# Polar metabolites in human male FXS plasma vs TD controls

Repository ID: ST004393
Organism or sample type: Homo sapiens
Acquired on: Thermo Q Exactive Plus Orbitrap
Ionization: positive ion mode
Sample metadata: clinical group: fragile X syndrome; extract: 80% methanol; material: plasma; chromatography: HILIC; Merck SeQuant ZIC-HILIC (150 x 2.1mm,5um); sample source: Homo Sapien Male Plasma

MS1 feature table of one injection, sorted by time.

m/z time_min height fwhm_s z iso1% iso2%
277.199 6.42 1.1e5 80 - - -
121.076 6.42 1.1e5 33 - - -
184.073 6.42 1.0e5 31 - - -
112.076 6.42 1.0e5 19 - - -
116.118 6.42 9.3e4 43 - - -
118.127 6.42 9.0e4 20 - - -
161.092 6.42 8.6e4 20 - - -
118.098 6.42 7.9e4 14 - - -
71.061 6.42 6.0e4 14 - - -
118.083 6.44 4.0e5 6 - - -
174.050 6.44 2.0e5 11 - - -
496.339 6.44 1.7e5 19 - - -
703.573 6.44 1.6e5 43 - - -
222.108 6.44 1.6e5 13 - - -
214.099 6.44 1.5e5 36 - - -
760.583 6.44 1.5e5 24 1 62 -
222.116 6.44 1.5e5 23 - - -
759.571 6.44 1.4e5 40 - - -
314.138 6.44 1.3e5 13 - - -
298.161 6.44 1.3e5 10 - - -
73.078 6.44 1.2e5 10 - - -
193.133 6.44 1.1e5 66 - - -
179.118 6.44 9.6e4 37 - - -
326.138 6.44 8.0e4 6 - - -
118.123 6.44 7.9e4 30 - - -
224.139 6.44 7.4e4 31 - - -
157.170 6.44 7.3e4 27 - - -
200.058 6.44 7.1e4 16 - - -
292.186 6.44 6.4e4 21 - - -
162.050 6.46 4.5e5 14 - - -
96.081 6.46 3.0e5 83 - - -
80.050 6.46 2.5e5 43 - - -
249.144 6.46 1.2e5 49 - - -
304.175 6.46 1.1e5 13 - - -
784.583 6.46 6.6e4 23 - - -
112.112 6.46 5.9e4 9 - - -
118.082 6.49 4.5e5 13 - - -
144.113 6.49 3.8e5 100 - - -
89.108 6.49 2.1e5 56 - - -
201.123 6.49 1.8e5 71 - - -
786.598 6.49 1.6e5 23 - - -
199.107 6.49 1.5e5 67 - - -
118.099 6.49 1.4e5 7 - - -
160.108 6.49 1.2e5 11 - - -
105.122 6.49 1.2e5 66 - - -
154.053 6.49 1.1e5 47 - - -
333.168 6.49 7.7e4 23 - - -
118.045 6.49 7.4e4 17 - - -
270.217 6.49 7.0e4 7 - - -
228.134 6.49 6.6e4 40 - - -
383.217 6.49 5.9e4 11 - - -
100.076 6.51 4.2e5 21 - - -
142.097 6.51 2.7e5 46 - - -
155.081 6.51 2.5e5 77 - - -
160.133 6.51 2.2e5 14 - - -
520.508 6.51 2.2e5 44 - - -
155.154 6.51 1.9e5 17 - - -
217.154 6.51 1.7e5 17 - - -
82.066 6.51 1.5e5 16 - - -
175.144 6.51 1.4e5 67 - - -
183.113 6.51 1.4e5 51 - - -
247.106 6.51 1.3e5 43 - - -
107.061 6.51 1.2e5 49 - - -
182.165 6.51 1.2e5 41 - - -
147.047 6.51 1.0e5 11 - - -
234.123 6.51 8.6e4 16 - - -
169.133 6.51 8.2e4 37 - - -
120.093 6.51 7.4e4 11 - - -
242.113 6.51 7.4e4 13 - - -
201.087 6.51 7.0e4 13 - - -
313.175 6.51 6.7e4 13 - - -
178.097 6.51 6.5e4 43 - - -
261.120 6.51 5.7e4 9 - - -
248.233 6.54 9.3e4 59 - - -
226.107 6.54 8.8e4 7 - - -
225.123 6.54 7.0e4 9 - - -
185.165 6.54 6.5e4 24 - - -
203.102 6.54 6.4e4 6 - - -
238.086 6.56 1.7e5 17 - - -
316.189 6.56 1.6e5 43 - - -
147.076 6.56 8.0e4 11 - - -
103.123 6.56 7.9e4 33 - - -
116.143 6.56 6.8e4 11 - - -
221.092 6.56 5.2e4 10 - - -
445.164 6.58 1.0e5 23 - - -
90.055 6.58 9.9e4 77 - - -
128.954 6.58 9.8e4 11 - - -
220.133 6.61 8.5e4 17 - - -
253.147 6.61 8.3e4 57 - - -
188.139 6.61 6.4e4 39 - - -
116.112 6.63 2.9e5 16 - - -
208.144 6.63 2.6e5 329 - - -
130.097 6.63 1.2e5 29 - - -
96.064 6.63 9.8e4 47 - - -
195.088 6.63 8.4e4 49 - - -
112.039 6.63 7.2e4 31 - - -
174.112 6.63 6.8e4 13 - - -
116.079 6.66 3.9e5 17 - - -
119.118 6.66 1.3e5 74 - - -
143.118 6.66 1.2e5 67 - - -
71.062 6.66 1.2e5 13 - - -
72.045 6.66 7.1e4 19 - - -
368.166 6.68 1.9e5 10 - - -
311.021 6.68 1.6e5 21 - - -
315.206 6.68 1.5e5 13 - - -
310.107 6.68 1.5e5 11 - - -
220.093 6.68 1.2e5 17 - - -
191.102 6.68 1.1e5 17 - - -
294.129 6.68 9.6e4 9 - - -
384.143 6.68 8.5e4 7 - - -
313.018 6.68 7.3e4 10 - - -
98.060 6.70 2.1e5 17 - - -
79.042 6.70 1.9e5 57 - - -
225.144 6.70 1.8e5 66 - - -
251.054 6.70 1.6e5 23 - - -
210.123 6.70 1.5e5 61 - - -
176.128 6.70 1.5e5 16 - - -
194.092 6.70 1.3e5 69 - - -
148.116 6.70 1.0e5 30 - - -
215.139 6.70 9.2e4 13 - - -
115.465 6.70 8.7e4 7 - - -
174.019 6.70 8.4e4 20 - - -
119.086 6.70 7.8e4 34 - - -
282.202 6.70 7.7e4 14 - - -
200.139 6.70 6.7e4 11 - - -
194.048 6.73 4.2e5 16 - - -
283.132 6.73 2.2e5 16 - - -
327.158 6.73 1.9e5 13 - - -
120.084 6.73 1.6e5 14 - - -
280.186 6.73 1.3e5 36 - - -
174.127 6.73 1.3e5 11 - - -
167.118 6.73 1.3e5 69 - - -
189.160 6.73 1.2e5 21 - - -
146.092 6.73 1.1e5 7 - - -
182.077 6.73 9.6e4 11 - - -
124.041 6.73 9.1e4 64 - - -
208.108 6.73 9.0e4 64 - - -
371.122 6.73 7.5e4 11 - - -
116.077 6.75 4.5e5 17 - - -
116.085 6.75 3.5e5 10 - - -
170.098 6.75 2.5e5 13 - - -
214.082 6.75 1.4e5 11 - - -
176.118 6.75 1.3e5 31 - - -
142.086 6.75 1.3e5 34 - - -
184.144 6.75 8.3e4 14 - - -
170.117 6.75 7.4e4 10 - - -
186.160 6.75 6.6e4 19 - - -
212.139 6.77 2.5e5 34 - - -
121.065 6.77 1.9e5 11 - - -
191.186 6.77 1.7e5 47 - - -
94.065 6.77 1.6e5 24 - - -
252.048 6.77 1.6e5 34 - - -
193.097 6.77 1.3e5 23 - - -
268.186 6.77 1.3e5 69 - - -
183.113 6.77 1.3e5 13 - - -
71.063 6.77 1.3e5 11 - - -
185.128 6.77 1.2e5 54 - - -
156.149 6.77 9.0e4 53 - - -
171.090 6.80 4.6e5 16 - - -
172.133 6.80 3.3e5 11 - - -
96.068 6.80 3.3e5 16 - - -
365.105 6.80 2.7e5 6 - - -
180.102 6.80 2.2e5 23 - - -
153.066 6.80 2.2e5 38 - - -
168.113 6.80 2.0e5 53 - - -
178.133 6.80 1.9e5 36 - - -
180.113 6.80 1.5e5 41 - - -
143.154 6.80 1.4e5 70 - - -
150.102 6.80 1.3e5 24 - - -
208.133 6.80 1.2e5 70 - - -
210.112 6.80 1.1e5 24 - - -
88.095 6.80 1.1e5 59 - - -
205.097 6.80 8.0e4 6 - - -
167.093 6.80 7.7e4 17 - - -
226.045 6.82 2.9e5 14 - - -
158.092 6.82 2.7e5 11 - - -
255.155 6.82 2.1e5 97 - - -
132.149 6.82 1.9e5 40 - - -
129.066 6.82 1.3e5 7 - - -
88.040 6.82 1.2e5 23 - - -
239.160 6.82 1.1e5 36 - - -
148.087 6.82 1.1e5 19 - - -
179.118 6.82 1.0e5 19 - - -
185.164 6.82 8.9e4 11 - - -
114.103 6.85 4.4e5 83 - - -
91.055 6.85 4.3e5 26 - - -
288.155 6.85 2.5e5 13 - - -
99.092 6.85 2.3e5 100 - - -
152.037 6.85 1.9e5 16 - - -
234.123 6.85 1.7e5 19 - - -
95.049 6.85 1.7e5 17 - - -
171.075 6.85 1.6e5 11 - - -
196.001 6.85 1.2e5 21 - - -
198.112 6.85 1.1e5 27 - - -
115.050 6.85 1.0e5 10 - - -
160.181 6.85 7.8e4 13 - - -
130.097 6.85 7.2e4 9 - - -
212.212 6.85 7.1e4 11 - - -
290.159 6.87 2.3e5 17 - - -
118.065 6.87 1.9e5 20 - - -
